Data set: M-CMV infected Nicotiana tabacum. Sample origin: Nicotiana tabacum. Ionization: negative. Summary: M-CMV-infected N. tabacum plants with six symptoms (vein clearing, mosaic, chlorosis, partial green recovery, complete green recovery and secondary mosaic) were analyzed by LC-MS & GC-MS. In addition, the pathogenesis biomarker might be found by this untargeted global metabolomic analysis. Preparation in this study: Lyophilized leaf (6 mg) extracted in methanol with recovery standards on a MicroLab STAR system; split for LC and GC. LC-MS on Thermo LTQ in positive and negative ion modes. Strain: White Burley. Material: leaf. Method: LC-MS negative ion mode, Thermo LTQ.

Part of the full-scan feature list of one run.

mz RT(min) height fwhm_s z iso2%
391.3 3.86 1.3e3 2 - -
581.4 3.86 1.0e3 3 - -
636.5 3.86 9.2e2 2 - -
571.2 3.86 7.5e2 2 - -
452.4 3.86 7.3e2 4 - -
701.5 3.87 1.0e3 2 - -
474.8 3.87 9.1e2 5 - -
412.4 3.87 7.4e2 7 - -
343.3 3.88 2.2e3 3 - -
445.4 3.88 1.9e3 3 - -
220.2 3.88 1.3e3 2 - -
743.5 3.88 1.0e3 3 - -
488.5 3.88 1.0e3 5 - -
469.3 3.88 9.8e2 3 - -
429.3 3.88 1.7e3 1 - -
334.3 3.88 9.7e2 4 - -
335.1 3.88 8.6e2 5 - -
406.4 3.88 8.0e2 2 - -
879.5 3.88 7.7e2 8 - -
821.4 3.89 4.5e3 3 1 -
564.8 3.89 1.2e3 3 - -
487.4 3.89 1.1e3 9 - -
449.2 3.90 5.5e3 2 1 -
587.1 3.90 2.0e3 3 1 -
485.3 3.90 1.9e3 4 1 -
542.9 3.90 1.9e3 3 - -
827.5 3.90 1.6e3 4 1 -
849.5 3.90 1.2e3 2 1 -
402.3 3.90 8.0e2 7 - -
471.3 3.90 7.4e2 3 - -
291.2 3.91 2.1e3 3 - -
350.4 3.91 1.7e3 3 - -
402.8 3.91 8.7e2 11 - -
659.3 3.92 3.2e3 2 1 -
315.2 3.92 2.5e3 2 - -
316.2 3.92 9.4e2 3 - -
429.0 3.92 8.8e2 5 - -
585.2 3.92 8.3e2 3 - -
590.4 3.92 7.6e2 5 - -
374.3 3.93 1.2e3 3 - -
231.1 3.93 1.0e3 4 - -
272.6 3.93 1.0e3 6 - -
416.5 3.93 7.9e2 3 - -
277.1 3.93 4.0e3 2 - -
445.4 3.93 2.7e3 2 1 -
467.4 3.93 1.5e3 3 - -
280.3 3.93 1.0e3 4 - -
266.5 3.93 1.0e3 2 - -
265.3 3.94 2.7e3 2 - -
372.6 3.94 9.8e2 4 - -
405.1 3.94 8.0e2 7 - -
264.3 3.94 7.9e2 9 - -
424.3 3.95 2.9e3 2 - -
598.6 3.95 1.4e3 2 - -
340.4 3.95 1.2e3 5 - -
527.3 3.95 1.1e3 3 - -
825.4 3.95 9.3e2 3 1 -
817.7 3.95 8.7e2 5 - -
424.9 3.96 5.5e3 2 1 10
803.4 3.96 4.0e3 2 1 -
468.6 3.96 2.6e3 2 1 -
249.1 3.96 1.9e3 6 - -
350.9 3.96 1.0e3 4 - -
723.4 3.96 9.7e2 2 - -
464.5 3.96 7.4e2 2 - -
517.4 3.97 3.9e3 2 1 -
201.1 3.97 2.5e3 3 - -
659.5 3.97 9.6e2 12 - -
416.2 3.97 7.4e2 5 - -
496.6 3.97 7.2e2 9 - -
238.6 3.98 1.3e3 2 - -
273.0 3.98 8.9e2 10 - -
440.5 3.98 8.0e2 5 - -
467.2 3.98 8.0e2 5 - -
437.0 3.98 7.5e2 3 - -
601.5 3.98 2.7e3 2 1 21
300.3 3.98 1.2e3 2 - -
431.3 3.98 1.1e3 13 1 -
625.9 3.98 8.8e2 3 - -
384.3 3.98 7.9e2 11 - -
377.2 3.98 7.6e2 8 - -
144.2 3.99 4.1e3 5 - -
389.3 3.99 2.3e3 2 - -
250.9 3.99 2.2e3 20 1 -
536.4 3.99 1.6e3 2 1 -
519.5 3.99 7.7e2 4 - -
818.3 4.00 2.3e3 26 - -
373.3 4.00 1.9e3 4 - -
841.3 4.00 1.9e3 2 1 -
329.3 4.00 1.4e3 3 - -
215.1 4.00 1.3e3 5 - -
409.3 4.00 1.2e3 2 - -
849.4 4.01 3.0e3 2 1 28
489.4 4.01 2.1e3 4 - -
806.4 4.01 1.6e3 3 - -
419.1 4.01 1.1e3 3 - -
393.3 4.01 9.4e2 5 - -
576.5 4.01 8.4e2 4 - -
354.5 4.01 7.7e2 5 - -
803.6 4.02 4.1e3 3 - -
425.2 4.02 1.2e3 3 - -
387.2 4.02 1.1e3 9 - -
452.2 4.02 8.9e2 5 - -
563.4 4.02 1.0e3 5 - -
470.6 4.02 8.3e2 8 - -
400.7 4.02 7.7e2 10 - -
461.1 4.02 7.4e2 9 - -
481.2 4.03 6.7e3 2 - -
310.1 4.03 4.9e3 2 - -
312.2 4.03 1.9e3 2 - -
542.7 4.03 1.7e3 3 1 -
333.2 4.03 1.7e3 2 - -
337.3 4.03 1.6e3 3 - -
372.4 4.03 1.5e3 4 - -
96.1 4.03 1.1e3 15 - -
390.2 4.03 8.2e2 4 - -
667.0 4.03 7.3e2 3 - -
618.9 4.03 7.2e2 6 - -
277.2 4.04 2.9e3 3 - -
178.2 4.04 1.5e3 9 - -
356.7 4.04 1.1e3 5 - -
278.3 4.04 1.1e3 4 - -
565.1 4.04 1.0e3 2 - -
502.7 4.04 9.3e2 6 - -
451.3 4.04 8.6e2 3 - -
499.2 4.04 8.3e2 4 - -
486.0 4.04 7.9e2 3 - -
483.2 4.04 7.9e2 4 - -
491.5 4.05 2.4e3 4 - -
673.3 4.05 2.0e3 2 - -
474.4 4.05 1.6e3 3 1 -
395.3 4.05 1.6e3 3 - -
406.3 4.05 1.5e3 3 - -
347.1 4.05 1.4e3 4 - -
272.7 4.05 1.3e3 5 - -
579.5 4.05 1.0e3 5 - -
597.5 4.05 1.0e3 5 - -
408.3 4.05 1.0e3 3 - -
577.3 4.05 9.8e2 13 - -
535.3 4.05 9.5e2 11 - -
723.3 4.05 8.7e2 10 - -
407.2 4.05 8.6e2 6 - -
824.5 4.05 8.0e2 3 - -
607.3 4.05 8.0e2 5 - -
440.5 4.05 7.7e2 9 - -
513.3 4.05 7.4e2 6 - -
436.5 4.05 7.2e2 5 - -
306.2 4.06 1.2e3 5 - -
237.0 4.06 1.1e3 5 - -
430.5 4.06 1.0e3 6 - -
670.6 4.06 1.0e3 3 - -
424.8 4.06 8.9e2 3 - -
396.4 4.06 8.7e2 4 - -
843.5 4.06 7.6e2 5 - -
352.7 4.06 7.5e2 3 - -
315.2 4.07 1.6e3 2 - -
465.5 4.07 8.6e2 6 1 -
504.8 4.07 7.5e2 3 - -
323.2 4.08 3.3e3 7 - -
564.4 4.08 2.6e3 2 - -
457.4 4.08 1.3e3 2 - -
264.2 4.08 1.3e3 8 - -
399.3 4.08 1.2e3 6 - -
368.2 4.08 9.3e2 6 - -
490.4 4.08 9.1e2 6 - -
265.0 4.08 3.4e3 2 - -
541.4 4.08 1.3e3 3 - -
651.4 4.08 9.7e2 1 - -
370.2 4.08 7.9e2 4 - -
305.1 4.08 7.7e2 5 - -
228.9 4.09 3.9e3 21 1 -
212.2 4.09 1.8e3 3 - -
304.2 4.09 9.3e2 3 - -
444.4 4.09 8.4e2 7 - -
252.2 4.09 7.6e2 5 - -
356.3 4.09 7.4e2 6 - -
823.7 4.09 7.3e2 4 - -
715.2 4.10 1.7e3 5 1 -
86.2 4.10 1.6e3 5 - -
492.4 4.10 8.4e2 3 - -
338.3 4.11 1.3e3 3 - -
280.6 4.11 1.2e3 5 - -
273.1 4.11 1.0e3 3 - -
471.4 4.11 9.5e2 9 - -
272.3 4.11 8.6e2 4 - -
555.4 4.11 7.5e2 9 - -
585.1 4.11 7.2e2 5 - -
335.1 4.12 4.6e3 3 1 -
357.1 4.12 1.2e3 5 - -
443.3 4.12 9.8e2 3 - -
435.1 4.12 9.0e2 4 - -
415.1 4.12 7.7e2 11 - -
470.4 4.12 1.6e3 4 - -
294.3 4.12 1.5e3 2 - -
844.3 4.12 1.1e3 3 - -
287.2 4.12 1.0e3 2 - -
370.7 4.12 1.0e3 3 - -
382.3 4.12 1.0e3 2 - -
429.2 4.12 8.3e2 6 - -
432.2 4.12 7.2e2 4 - -
712.5 4.13 2.1e3 7 1 -
493.5 4.13 1.7e3 2 - -
565.0 4.13 1.5e3 4 - -
433.1 4.13 9.7e2 9 - -
400.7 4.13 8.1e2 2 - -
364.3 4.13 8.0e2 2 - -
477.2 4.13 7.4e2 3 - -
238.3 4.13 7.2e2 7 - -
263.1 4.14 2.2e3 2 - -
635.5 4.14 1.6e3 3 - -
926.4 4.14 1.5e3 2 - -
447.4 4.14 1.0e3 3 - -
846.3 4.14 9.7e2 11 - -
346.5 4.14 7.1e2 3 - -
578.5 4.15 9.0e2 2 - -
923.6 4.15 8.5e2 3 - -
510.6 4.15 8.1e2 6 - -
472.5 4.16 2.1e3 3 - -
311.3 4.16 2.0e3 2 - -
733.1 4.16 1.2e3 3 - -
431.1 4.16 9.0e2 8 - -
414.7 4.16 7.9e2 6 - -
866.4 4.16 7.2e2 3 - -
827.5 4.16 6.4e3 2 1 -
402.2 4.16 1.7e3 3 - -
943.5 4.16 1.5e3 5 - -
178.1 4.16 1.4e3 4 - -
435.3 4.16 1.2e3 6 - -
561.3 4.16 1.1e3 6 - -
868.8 4.16 9.5e2 3 - -
461.1 4.16 8.4e2 3 - -
865.6 4.16 7.8e2 4 - -
603.2 4.16 7.6e2 2 - -
971.1 4.16 7.2e2 3 - -
204.2 4.17 6.7e3 2 - -
316.3 4.17 3.1e3 3 - -
333.2 4.17 1.8e3 3 - -
569.0 4.17 1.1e3 4 - -
968.2 4.17 1.1e3 4 - -
353.1 4.17 1.0e3 5 - -
724.3 4.17 8.9e2 15 - -
512.1 4.17 7.7e2 5 - -
341.2 4.18 5.0e3 3 1 -
365.2 4.18 4.5e3 2 1 -
390.1 4.18 3.8e3 3 - -
699.5 4.18 2.8e3 2 - -
218.6 4.18 2.5e3 4 - -
824.5 4.18 2.2e3 5 - -
663.5 4.18 1.7e3 3 1 -
658.5 4.18 1.1e3 7 - -
543.4 4.18 1.1e3 4 - -
422.2 4.18 1.1e3 7 - -
669.1 4.18 8.7e2 3 - -
693.5 4.18 8.1e2 5 - -
389.1 4.19 2.4e3 2 - -
362.4 4.19 1.4e3 3 - -
432.6 4.19 1.2e3 4 - -
542.7 4.19 1.2e3 3 - -
393.2 4.19 9.2e2 10 - -
307.1 4.19 8.9e2 7 - -
645.2 4.19 8.0e2 6 - -
248.0 4.19 7.5e2 7 - -
841.1 4.19 7.2e2 4 - -
154.2 4.19 4.9e3 3 - -
473.4 4.19 2.0e3 4 - -
205.1 4.19 1.8e3 9 - -
459.4 4.19 1.4e3 2 - -
455.2 4.19 1.2e3 6 - -
763.5 4.19 1.1e3 2 1 -
541.4 4.19 1.1e3 4 - -
533.2 4.19 8.6e2 6 - -
744.5 4.19 8.0e2 10 - -
782.9 4.19 7.8e2 3 - -
153.1 4.20 3.7e3 4 - -
489.3 4.20 3.6e3 1 1 -
215.0 4.20 1.8e3 2 - -
296.4 4.20 1.1e3 6 - -
872.7 4.20 9.6e2 4 - -
757.3 4.20 7.9e2 4 - -
323.2 4.21 6.0e3 2 1 -
405.2 4.21 1.6e3 2 - -
472.5 4.21 1.3e3 5 - -
244.1 4.21 9.1e2 9 - -
424.7 4.21 7.8e2 2 - -
822.5 4.22 2.8e3 2 1 -
250.3 4.22 1.9e3 5 - -
433.2 4.22 1.7e3 6 - -
359.1 4.22 1.6e3 2 - -
347.2 4.22 1.5e3 3 - -
846.6 4.22 1.0e3 6 - -
835.5 4.22 1.0e3 4 - -
703.1 4.22 8.3e2 2 - -
844.3 4.22 7.6e2 12 - -
317.8 4.22 1.3e3 4 - -
280.3 4.22 8.7e2 2 - -
450.4 4.22 7.9e2 8 - -
203.1 4.23 3.4e3 2 - -
144.2 4.23 3.3e3 2 - -
427.4 4.23 2.9e3 2 1 -
418.5 4.23 9.3e2 3 - -
457.0 4.23 8.0e2 8 - -
437.3 4.23 7.3e2 4 - -
271.2 4.24 1.5e3 4 - -
377.3 4.24 1.0e3 2 - -
577.4 4.24 1.0e3 7 - -
833.5 4.24 1.0e3 7 - -
266.5 4.24 8.2e2 4 - -
321.1 4.25 6.7e3 2 1 -
376.3 4.25 2.0e3 8 - -
263.1 4.26 1.1e3 6 - -
289.2 4.26 8.8e2 4 - -
535.2 4.26 8.2e2 4 - -
649.1 4.26 7.7e2 2 1 -
722.6 4.26 7.2e2 6 - -
223.1 4.26 4.2e3 2 1 -
403.3 4.26 3.7e3 2 1 -
416.8 4.26 1.5e3 3 - -
660.3 4.26 1.3e3 2 - -
293.1 4.26 1.1e3 3 - -
425.2 4.26 8.7e2 2 - -
519.5 4.26 8.1e2 12 - -
240.1 4.26 7.7e2 9 - -
434.3 4.26 7.5e2 8 - -
436.8 4.26 7.5e2 6 - -
273.2 4.27 6.7e3 2 1 -
326.3 4.27 2.8e3 3 - -
195.0 4.27 1.6e3 2 - -
440.3 4.27 1.2e3 6 - -
237.1 4.27 1.1e3 3 - -
491.4 4.27 9.4e2 6 1 -
560.5 4.27 9.3e2 6 - -
424.4 4.27 9.0e2 4 - -
834.5 4.27 8.5e2 6 - -
511.3 4.27 8.2e2 11 - -
632.7 4.27 7.6e2 6 - -
190.0 4.27 7.2e2 4 - -
356.4 4.28 4.8e3 3 1 21
236.2 4.28 3.1e3 2 - -
821.4 4.28 3.0e3 2 - -
411.0 4.28 2.3e3 3 - -
340.4 4.28 1.7e3 3 - -
432.3 4.28 1.0e3 3 - -
265.2 4.28 9.1e2 9 - -
689.6 4.28 9.0e2 5 1 -
476.5 4.28 8.2e2 2 - -
841.1 4.28 8.1e2 4 - -
215.0 4.29 2.7e3 2 - -
501.3 4.29 1.1e3 7 - -
569.2 4.29 1.0e3 3 - -
846.4 4.29 8.1e2 7 1 -
720.7 4.29 7.4e2 5 - -
407.0 4.29 7.2e2 11 - -
312.5 4.30 1.6e3 3 - -
178.2 4.30 1.5e3 7 - -
351.3 4.30 1.3e3 2 - -
413.1 4.30 1.3e3 3 1 -
280.6 4.30 1.3e3 7 - -
307.3 4.30 8.8e2 1 - -
500.8 4.30 8.1e2 7 - -
463.3 4.30 7.7e2 7 - -
310.2 4.30 7.7e2 4 - -
706.5 4.30 7.3e2 7 - -
819.4 4.30 5.9e3 2 - -
409.2 4.30 1.5e3 3 - -
541.5 4.30 1.2e3 3 - -
346.3 4.30 1.2e3 5 - -
534.5 4.30 8.4e2 5 - -
399.2 4.31 4.6e3 2 1 -
335.4 4.31 3.2e3 3 - -
618.4 4.31 2.3e3 2 1 -
572.6 4.31 1.9e3 3 - -
967.5 4.31 1.8e3 2 1 -
337.3 4.31 1.6e3 2 - -
356.8 4.31 1.6e3 2 - -
523.3 4.31 1.3e3 2 - -
419.0 4.31 1.1e3 11 - -
435.1 4.31 1.1e3 7 - -
378.4 4.31 7.5e2 6 - -
308.4 4.31 7.5e2 5 - -
780.5 4.32 8.4e2 4 1 -
447.4 4.32 7.7e2 7 - -
324.3 4.33 5.4e3 3 - -
451.4 4.33 1.3e3 2 - -
291.2 4.33 1.0e3 6 - -
770.7 4.33 9.3e2 5 - -
471.0 4.34 5.6e3 2 1 -
146.0 4.34 5.2e3 14 - -
382.9 4.34 3.4e3 1 1 28
373.3 4.34 2.8e3 3 - -
313.1 4.34 2.7e3 3 - -
470.3 4.34 1.8e3 5 - -
559.5 4.34 1.0e3 3 - -
374.6 4.34 9.9e2 5 - -
259.1 4.34 8.8e2 20 - -
965.4 4.34 8.6e2 3 - -
222.2 4.34 7.8e2 10 - -
398.3 4.34 7.2e2 6 - -
660.5 4.35 4.2e3 1 - -
257.1 4.35 2.3e3 2 1 -
643.4 4.35 1.9e3 2 - -
